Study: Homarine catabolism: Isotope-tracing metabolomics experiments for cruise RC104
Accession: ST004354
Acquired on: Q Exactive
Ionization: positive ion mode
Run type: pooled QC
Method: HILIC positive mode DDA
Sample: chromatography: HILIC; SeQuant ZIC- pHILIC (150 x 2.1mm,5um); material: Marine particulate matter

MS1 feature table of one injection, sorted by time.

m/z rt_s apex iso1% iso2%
99.5315 1451 7.6e4 - -
129.3323 1452 2.0e5 - -
102.0917 1453 8.5e4 - -
418.8473 1453 7.7e4 - -
414.8499 1455 1.3e5 - -
212.0739 1455 7.3e4 - -
228.9340 1456 1.2e5 - -
128.9378 1456 1.1e5 - -
215.0890 1456 9.8e4 - -
332.9007 1456 7.2e4 - -
129.3321 1457 2.0e5 - -
546.7935 1457 8.1e4 - -
771.7851 1457 7.3e4 - -
530.8161 1458 1.5e5 - -
250.8917 1458 7.7e4 - -
128.9804 1459 1.9e5 - -
124.0872 1459 7.6e4 - -
126.1027 1459 7.5e4 - -
170.9503 1460 2.5e5 - -
128.9259 1460 2.1e5 - -
126.0776 1460 7.6e4 - -
119.0687 1461 1.5e5 - -
128.8761 1462 3.6e5 - -
895.7853 1462 1.3e5 - -
129.0304 1463 3.6e5 - -
129.3325 1463 3.1e5 - -
561.8288 1463 1.5e5 - -
480.8219 1463 7.4e4 - -
63.0087 1463 7.2e4 - -
211.9519 1464 8.2e4 - -
487.8682 1466 1.9e5 - -
655.3310 1466 1.1e5 - -
102.9746 1466 9.9e4 - -
90.0919 1466 8.8e4 - -
424.8513 1466 8.6e4 - -
602.8499 1466 8.2e4 - -
358.8926 1467 6.0e5 - -
645.8110 1467 1.2e5 - -
736.8383 1467 9.7e4 - -
62.0608 1467 8.2e4 - -
656.8341 1467 8.2e4 - -
854.7962 1467 7.3e4 - -
129.3327 1467 2.7e5 - -
820.8212 1467 1.9e5 - -
780.8344 1467 1.6e5 - -
129.0313 1467 1.5e5 - -
103.0507 1467 9.0e4 - -
863.3135 1467 7.7e4 - -
129.0574 1467 7.4e4 - -
382.9046 1468 3.0e5 - -
128.9806 1469 2.2e5 - -
444.8736 1469 1.2e5 - -
312.9073 1469 8.1e4 - -
381.8778 1470 2.4e5 - -
97.0765 1470 9.6e4 - -
443.9042 1470 2.9e5 - -
572.8513 1470 1.1e5 - -
755.8132 1470 8.7e4 - -
623.3609 1470 7.3e4 - -
843.3050 1471 3.4e5 - -
317.9160 1471 9.7e4 - -
128.9322 1471 7.2e4 - -
398.8850 1472 1.7e5 - -
729.7930 1472 1.7e5 - -
209.9726 1472 1.2e5 - -
447.8495 1473 2.2e5 - -
105.0427 1474 8.8e5 - -
687.8021 1474 1.6e5 - -
147.9981 1475 2.0e5 - -
382.8787 1475 1.6e5 - -
826.7391 1475 1.3e5 - -
128.9725 1475 9.4e4 - -
802.3166 1475 8.3e4 - -
94.5467 1475 8.0e4 - -
800.8121 1476 2.8e6 - -
128.5761 1476 4.5e5 - -
129.3327 1476 3.9e5 - -
591.3581 1476 2.5e5 66 -
320.9042 1476 2.2e5 - -
602.3493 1476 2.0e5 - -
560.3579 1476 1.3e5 - -
487.8423 1476 1.2e5 49 -
215.0888 1476 9.6e4 - -
233.9906 1476 8.9e4 - -
235.8503 1476 8.6e4 - -
694.8479 1476 3.7e6 10 6
884.7944 1476 1.3e6 - -
527.8868 1476 7.8e5 49 -
277.0980 1476 3.2e5 - -
413.8731 1476 1.7e5 - -
549.3670 1476 1.5e5 - -
105.9879 1476 1.3e5 - -
644.8409 1476 1.1e5 - -
886.7668 1476 1.0e5 - -
129.0906 1476 7.2e4 - -
64.0165 1477 1.0e7 - -
610.8655 1477 5.1e6 9 5
464.8829 1477 4.0e6 - -
424.8642 1477 3.0e6 - -
778.8302 1477 2.3e6 - -
